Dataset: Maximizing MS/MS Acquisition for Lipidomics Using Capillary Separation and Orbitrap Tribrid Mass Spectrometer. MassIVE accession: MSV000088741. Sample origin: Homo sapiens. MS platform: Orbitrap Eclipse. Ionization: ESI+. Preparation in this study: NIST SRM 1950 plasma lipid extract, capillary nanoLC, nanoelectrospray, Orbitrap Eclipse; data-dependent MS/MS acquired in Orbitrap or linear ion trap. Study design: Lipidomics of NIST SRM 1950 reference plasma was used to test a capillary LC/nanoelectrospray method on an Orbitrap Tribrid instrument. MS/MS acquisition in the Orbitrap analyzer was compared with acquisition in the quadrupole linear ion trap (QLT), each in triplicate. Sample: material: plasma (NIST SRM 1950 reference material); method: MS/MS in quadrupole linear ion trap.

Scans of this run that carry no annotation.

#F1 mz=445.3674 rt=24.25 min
56.9641 14
71.0270 20
73.0100 20
81.0801 6
91.0461 15
95.0691 5
121.1320 10
139.1140 26
140.0760 7
148.9950 17
165.0701 5
167.0081 14
185.1140 30
186.0880 19
203.1270 100
204.1230 63
224.9910 5
307.3140 5
325.0360 5
340.9540 13
343.0620 5
359.0090 66

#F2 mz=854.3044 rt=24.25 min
86.0881 12
147.0181 19
184.0201 15
305.9741 13
306.3620 2
513.2310 3
649.6410 13
671.5640 100
795.5900 29

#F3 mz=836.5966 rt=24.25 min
86.0790 6
184.0611 100
185.1091 36
186.0290 25
187.0661 4
570.5801 10
654.6700 3

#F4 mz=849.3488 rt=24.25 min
87.0370 73
88.1220 5
123.0680 5
184.0820 100
184.8040 4
185.1711 6
197.8211 5
299.1551 7
355.0880 12
384.4690 7
428.2451 4
429.0480 5
497.5140 4
547.0220 11
548.0320 12
548.3470 6
577.7660 3
609.3441 6
733.2930 4
735.4530 4
780.4500 4
792.5300 4

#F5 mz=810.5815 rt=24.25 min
86.0760 5
184.1301 100
185.0470 26
186.0580 12

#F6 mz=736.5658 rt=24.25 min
86.9790 3
184.0770 100
185.0860 47
186.0891 50
187.0330 12

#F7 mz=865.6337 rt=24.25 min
184.1060 18
252.2370 10
253.1030 5
264.2961 94
265.3221 100
266.2280 44
282.2170 7
284.3111 7
339.2750 4
491.7641 6
503.4850 9
504.2851 4
505.3910 5
505.7590 5
520.5081 12
521.4921 29
522.4971 27
523.0051 8
523.6461 24
597.3701 5
721.4720 7
847.7421 11

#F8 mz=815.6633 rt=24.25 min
71.0440 3
81.0160 2
83.0740 3
86.0560 9
97.1050 3
146.9821 9
184.0190 100
185.0350 3
504.3400 3
610.5480 7
631.5430 5
632.5341 34
755.7170 3
756.5400 43
815.6710 17

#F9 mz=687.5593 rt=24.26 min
96.9971 8
102.0450 20
103.0960 6
133.1180 6
164.0050 7
166.1270 4
184.1120 100
185.0540 8
186.0060 5
189.1980 3
227.0390 8
254.3120 6
295.0360 3
341.2071 4
385.2120 5
474.2480 4
475.3661 4
531.4650 8
558.8650 3
586.4111 4
587.5050 15
599.5150 3

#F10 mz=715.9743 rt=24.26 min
184.0211 100
356.7980 11
384.6800 31
399.8120 10
400.7210 6
426.8061 34
441.6561 6
442.0070 5
468.8710 21
472.8730 4
483.8530 11
495.6990 4
510.9800 26
514.8630 11
515.8160 4
521.9300 4
542.9130 12
563.8840 4
564.7681 10
578.9420 17
591.9901 5
606.0790 16

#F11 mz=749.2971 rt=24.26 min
71.0921 4
125.1271 2
144.1610 2
184.0650 100
186.0080 3
272.2661 9
273.1461 12
283.2090 4
311.2041 2
314.2071 6
439.4221 2
484.0640 3
494.5651 2
497.2170 5
553.3100 3
567.4091 9
608.1990 2
609.4020 9
691.5790 5
697.4880 2
716.3600 3
733.2151 10

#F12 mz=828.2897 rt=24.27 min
80.9760 5
86.0520 8
124.0281 8
125.0630 3
146.8940 19
184.0981 32
185.0800 4
327.8860 2
555.9960 5
557.0910 8
624.5710 9
645.5500 12
646.4811 100
647.1490 6
769.4681 3
770.0291 3
770.5390 31

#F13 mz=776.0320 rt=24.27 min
86.0370 6
104.1310 4
184.0901 100
184.9661 3
356.8140 6
383.8160 3
384.8630 9
399.6731 4
426.8810 13
441.7070 3
468.9040 13
483.9301 5
510.8610 14
511.2701 4
514.8330 9
519.9180 3
543.0610 8
579.0380 10
605.7860 5
606.5281 3
715.9051 5
716.3710 3

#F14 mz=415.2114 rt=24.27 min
73.0080 3
74.0240 3
85.0911 3
91.0240 3
111.0371 4
119.0370 100
120.0461 62
129.0471 5
135.0190 6
150.0580 3
151.0010 19
151.9890 6
176.9961 6
178.1480 4
190.9631 3
192.0781 3
205.2191 3
206.1511 3
216.1541 3
345.9830 6
360.0511 10
360.4191 3

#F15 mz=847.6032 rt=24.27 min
86.0820 7
184.0560 100
185.0461 11
264.2361 34
264.9241 5
265.2820 34
266.2210 16
283.1691 5
440.7930 5
490.9030 6
491.2630 5
505.7240 3
507.5820 3
521.6310 5
522.7540 3
523.5230 4
534.0400 19
570.5861 28
664.2980 3
664.6420 6
786.2210 6
786.5760 4

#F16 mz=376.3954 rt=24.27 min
81.0430 44
82.0100 36
95.1210 46
109.1270 45
110.0920 41
121.0460 41
135.1410 66
136.1100 51
137.1090 28
147.0820 86
148.0280 85
149.0320 61
150.1130 43
161.0760 57
162.1100 100
163.0971 59
176.1700 52
244.2240 41
259.2761 30
268.2870 29
282.2640 32
296.2631 29

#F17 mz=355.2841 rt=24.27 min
57.0401 100
66.9311 12
71.0691 31
73.0500 54
81.0031 26
83.0300 6
85.0560 17
91.0630 52
95.0531 26
97.0600 6
109.0830 19
127.1190 44
137.0490 7
148.9890 4
151.1430 4
155.1391 29
165.0601 5
249.1300 12
267.2130 10
268.9731 9
277.1021 4
284.9850 75

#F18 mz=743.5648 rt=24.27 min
86.0201 4
184.0531 100
185.0370 19
186.0870 3
571.5760 13

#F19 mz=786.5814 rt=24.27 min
86.0870 6
184.0141 100
185.0860 17
186.1420 17
187.1310 5
264.2290 4
265.1280 2

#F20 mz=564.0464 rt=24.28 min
59.9170 100
85.9861 29
104.0350 27
120.9581 4
394.9201 4
441.0810 47
520.0021 14

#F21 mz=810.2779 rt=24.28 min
86.1060 5
124.9870 2
184.1600 100
185.0670 26
186.0421 10

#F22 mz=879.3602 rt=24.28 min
74.0500 33
95.0990 6
104.0421 11
184.1120 100
185.0190 37
186.0561 13
247.8700 6
298.8811 6
494.8231 8
502.4710 12
520.7010 8
542.3450 11
602.4140 6
611.5280 6
621.4060 6
646.5330 5
696.6440 7
725.7250 7
726.4390 11
740.6550 6
770.0240 6
819.4921 5

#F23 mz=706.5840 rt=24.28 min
184.1091 100
185.0170 14
186.0600 10

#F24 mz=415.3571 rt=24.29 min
119.1121 100
151.0600 10
177.0650 4
191.1710 3
205.1040 3
359.1830 10

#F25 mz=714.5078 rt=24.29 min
71.0660 2
86.0160 4
95.0640 5
97.0600 2
104.0791 4
119.0891 2
121.0540 4
124.9710 2
133.1740 2
135.0480 3
145.1071 2
163.0780 3
184.1310 100
239.1940 3
243.2271 3
313.2570 19
425.7570 2
502.3181 2
542.5291 4
573.5060 96
574.1180 3
666.5731 3

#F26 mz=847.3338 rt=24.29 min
86.0931 7
168.8900 5
184.0511 77
185.1450 8
264.2130 61
265.2410 89
266.2310 42
266.9440 6
267.2740 8
441.0430 33
470.9460 7
472.9091 7
491.0060 49
509.0880 18
521.5530 6
534.0370 100
570.4741 12
663.4630 8
664.1660 6
664.4921 15
785.3060 6
786.3301 29

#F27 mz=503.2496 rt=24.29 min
88.1220 5
121.0710 6
148.9590 6
165.0030 4
167.0650 6
254.8320 14
255.1471 7
264.2961 38
265.2721 47
269.0280 14
271.0640 14
280.2401 4
281.2210 5
299.0330 12
337.1031 82
339.1250 28
353.0640 16
391.1620 10
419.1320 100
421.1341 59
447.1230 5
485.3500 7

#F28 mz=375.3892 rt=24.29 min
80.9921 36
83.0780 18
93.0141 15
95.0411 37
98.9990 18
109.1370 51
121.0461 25
123.1341 18
133.0611 18
135.0920 65
147.1530 100
149.0710 27
161.1040 82
175.0420 35
189.1360 28
201.1490 25
203.1611 20
215.2240 39
239.3020 15
243.0710 28
265.2661 23
293.1090 16

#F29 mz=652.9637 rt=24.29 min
124.1251 8
357.8390 8
383.9380 7
385.9201 10
401.4730 8
427.7410 23
428.2150 13
441.7060 7
443.1160 8
469.7081 28
470.1530 16
484.8701 15
511.9301 41
525.4030 7
527.0361 35
545.8510 15
553.9600 99
581.1901 100
581.7250 8
586.0051 12
636.0610 6
637.3280 41

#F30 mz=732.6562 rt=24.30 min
86.9920 19
98.0950 4
104.9860 4
126.0680 3
183.1650 14
183.8480 100
468.3650 3
476.3660 4
478.3531 4
496.3730 8
549.5300 6

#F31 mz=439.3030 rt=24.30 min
56.9690 8
327.1071 92
379.2470 3
383.0740 100

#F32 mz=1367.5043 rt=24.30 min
183.9550 31
462.6690 34
463.4021 39
505.8780 68
517.7190 34
533.7620 34
559.3470 38
565.1630 39
574.8000 100
575.8120 81
586.2650 40
589.0330 40
590.1800 47
597.2600 46
605.9811 40
618.0850 51
646.1130 73
649.7070 58
666.4911 41
807.2170 96
827.0650 31
828.4110 41

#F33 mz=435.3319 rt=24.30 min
56.8930 18
68.9140 8
70.9930 11
81.0190 7
85.1101 8
96.9550 11
109.1210 13
111.1310 7
119.1461 16
121.0540 9
123.0280 20
148.9090 8
164.9451 8
181.0660 26
183.0551 33
184.0100 8
198.9751 100
201.8780 8
202.1810 11
284.3320 9
335.1970 19
379.2430 9

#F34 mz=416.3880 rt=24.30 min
56.9841 4
70.9591 6
85.0720 4
91.1040 4
95.0570 4
111.0510 5
120.0851 100
123.0970 3
129.1030 4
133.0500 3
135.1100 3
150.0010 5
150.9891 30
152.0210 15
177.0310 7
178.0660 6
191.1150 8
192.1541 4
202.2220 4
205.0870 4
206.0360 3
360.1870 14

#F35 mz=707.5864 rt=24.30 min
86.0930 4
184.0681 100
185.0220 27
186.0460 16
187.0730 4

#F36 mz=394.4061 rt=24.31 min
81.0620 25
85.0470 12
95.1230 37
97.0081 12
107.0730 18
109.0510 26
121.0590 15
123.1570 19
133.0800 21
135.0910 37
147.1060 29
149.0341 25
161.1050 40
175.1391 28
189.0790 14
201.1950 12
203.1790 18
215.1811 14
229.2080 12
243.2220 20
376.4260 100
377.3910 50

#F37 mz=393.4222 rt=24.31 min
57.0880 9
71.0450 13
81.0561 14
83.0960 6
94.9641 8
107.0470 5
121.0910 7
123.0541 8
135.1760 16
147.1100 25
149.0141 39
150.0051 30
151.0610 14
161.0840 24
163.1100 7
175.1660 13
203.1920 7
215.1500 8
217.0830 6
240.2731 8
243.1570 9
376.4390 100

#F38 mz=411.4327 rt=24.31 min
56.9010 6
67.0250 15
85.1131 10
95.0210 10
95.9981 5
100.0971 5
113.0311 11
123.1451 5
134.9881 5
136.1540 6
147.1860 8
160.8830 5
161.1920 6
161.9700 10
184.1450 6
202.0620 11
227.1601 5
243.1740 5
295.2770 8
312.2210 6
356.9181 10
377.4081 100

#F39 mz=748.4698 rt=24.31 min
88.1070 2
104.1220 3
142.0961 16
177.0231 3
184.0160 100
184.8851 5
185.9821 3
279.1681 2
383.0230 3
387.1920 4
439.1120 6
439.7811 2
478.1841 2
494.9650 4
495.3080 53
551.3130 60
551.8190 4
607.4470 28
624.6240 9

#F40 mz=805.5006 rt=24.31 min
86.0881 16
125.0050 2
146.9801 21
184.0970 84
185.1520 2
313.2460 5
314.2870 4
521.3520 17
600.5880 11
621.5410 15
622.0930 3
622.5560 100
746.5571 29

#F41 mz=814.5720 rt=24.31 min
83.0421 3
86.0461 9
104.0110 2
146.9320 7
184.1201 100
631.5930 18
755.6240 17

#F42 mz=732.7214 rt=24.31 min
99.0340 3
125.9340 2
182.9950 5
183.8330 100
476.3530 4
478.4120 4
496.4200 9
549.5580 6

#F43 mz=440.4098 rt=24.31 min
56.9580 3
62.0080 3
81.0730 2
83.0301 3
85.0770 3
102.0650 2
123.1560 3
133.0640 3
183.9890 4
283.2700 25
300.3590 15
326.3450 3
327.1400 32
328.1050 64
340.3340 81
380.3651 3
383.1670 18
384.1620 100
384.9430 4

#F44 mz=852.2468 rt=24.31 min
72.9290 7
86.0300 10
90.9930 5
111.0530 8
167.0950 4
184.0741 100
223.0080 10
225.1851 6
227.1870 4
239.0380 6
283.0360 17
285.0360 11
296.9970 5
298.9990 14
355.0970 35
359.0681 38
369.2270 7
428.9960 5
446.9240 6
473.8841 5
540.0801 5
747.5930 4

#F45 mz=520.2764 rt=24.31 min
104.1311 21
184.0390 33
252.2141 12
264.2831 100
280.2730 3
282.3271 15
419.2170 5
421.1560 2
490.5760 2
502.5230 16
503.3281 9

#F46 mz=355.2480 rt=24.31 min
57.0310 54
66.9860 10
69.0031 6
71.0640 18
73.0360 62
81.0900 16
83.0790 7
85.0810 12
90.9800 50
95.0640 18
97.0341 8
109.0471 14
127.1310 9
149.0831 6
155.1280 10
165.0900 10
221.1030 7
249.1521 21
267.1250 10
268.8550 13
284.9701 100
299.2951 7

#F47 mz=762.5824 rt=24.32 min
86.0451 11
87.0010 2
124.8761 3
146.8640 7
183.9621 100
185.0600 26
186.0120 17
187.1270 4
478.2180 2
524.2560 3
579.5190 6
621.5310 3
703.4691 5
703.7750 4

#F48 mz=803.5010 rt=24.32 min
86.0630 10
184.0780 100
185.1530 20
280.2640 2
283.9861 24
502.5920 7
520.5071 7
537.3931 2
599.4641 2
620.5350 7
690.3801 4
744.3820 4

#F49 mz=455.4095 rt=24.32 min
69.0440 2
71.0260 14
80.9960 3
82.9720 3
85.0950 4
95.0241 4
97.0770 3
109.0970 3
111.0470 2
123.0740 4
128.9570 3
135.1610 3
149.1590 17
159.0150 3
167.0540 17
174.9770 2
177.1100 3
185.1620 3
195.2180 3
213.1021 12
231.0970 100
405.0141 2

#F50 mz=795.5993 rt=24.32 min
86.0521 6
184.0491 100
185.0331 23
186.0830 9
196.1250 10
795.6060 3

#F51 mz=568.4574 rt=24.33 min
81.0570 3
104.1190 4
123.0930 16
184.1051 11
311.3190 9
368.0410 3
368.4330 100
394.3040 5

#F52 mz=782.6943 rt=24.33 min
86.9230 84
87.8900 99
91.9780 7
94.0260 37
99.1110 50
99.9570 97
101.8920 6
104.9710 17
107.0730 25
120.0470 9
126.8880 40
128.0410 40
182.9710 100
185.8670 13
203.1150 4
313.3210 23
419.2980 6
478.4210 43
496.3900 80
526.4080 36
544.3970 8
599.5690 15

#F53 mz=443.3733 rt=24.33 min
56.9220 15
69.0880 52
71.0801 8
73.0650 12
81.0261 13
91.0730 11
121.1120 15
137.1491 26
139.1181 21
149.0010 34
165.0960 21
166.9711 24
182.9621 18
184.9830 21
201.0430 50
203.0850 88
221.0441 69
239.1051 100
295.1831 10
299.0540 20
313.2310 12
387.2261 60

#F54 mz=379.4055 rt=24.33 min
56.9520 54
70.9870 51
81.0040 73
83.0511 64
85.1101 52
95.1191 71
109.0981 100
123.0530 56
124.1280 40
134.0391 38
135.0640 75
136.1231 72
137.1720 58
147.0750 64
148.0301 60
150.0641 43
162.1500 41
163.0950 42
204.2450 44
232.1950 47
250.1771 68
361.3201 65

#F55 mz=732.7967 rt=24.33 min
71.9220 4
73.0820 5
94.9940 13
97.9350 11
113.9090 2
125.8970 30
185.8820 16
237.2410 4
257.1520 3
258.1200 3
313.0520 3
417.1410 3
419.2470 5
450.2971 4
468.3250 9
476.3400 45
478.4030 44
494.3860 17
496.3740 100
504.3500 3
522.3920 2
549.5700 59

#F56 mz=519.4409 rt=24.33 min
57.0191 6
73.0980 4
80.9760 5
95.0670 8
97.0211 5
109.1290 11
135.1421 5
149.0430 5
159.0751 100
160.0291 39
184.2181 3
222.9881 4
238.9301 5
265.2470 3
299.1220 25
355.2150 3
381.1970 7
382.3470 86
414.9821 4
442.5141 5
460.3781 7
463.3530 30

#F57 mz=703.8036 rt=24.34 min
87.0640 30
104.9370 2
183.1740 14
183.8140 100
264.3021 8
502.5820 5
685.6541 4

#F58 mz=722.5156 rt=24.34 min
81.0300 7
83.0441 11
86.0981 15
95.0630 12
116.1500 17
119.1230 11
147.0710 13
183.9911 100
199.0541 8
203.0151 6
360.4030 6
360.8620 7
361.2850 42
362.2610 30
502.5661 21
520.6281 16
554.2790 6
598.5051 13
610.2911 6
666.4190 6
682.4880 7
692.9561 18

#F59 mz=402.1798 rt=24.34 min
73.0121 12
99.0050 100
100.0150 29
129.0960 13
148.9570 25
157.0290 15
171.0450 27
185.0520 12
221.1080 30
222.1260 34
225.0500 51
226.0211 74
239.0201 32
240.0370 47
254.9380 36
271.0521 12
295.1801 13
295.9951 49
298.8400 11
299.9620 27
314.0960 16
347.1860 22

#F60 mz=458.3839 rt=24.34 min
72.9370 33
91.0900 29
109.0291 22
127.0050 49
128.0631 38
149.0901 64
167.0820 68
181.1640 31
182.0761 25
198.9150 22
200.0260 17
203.1001 65
204.0621 29
221.1501 69
225.0450 100
227.0051 24
239.0431 88
295.0640 25
299.0300 60
347.2040 47
381.2860 45
403.1480 47
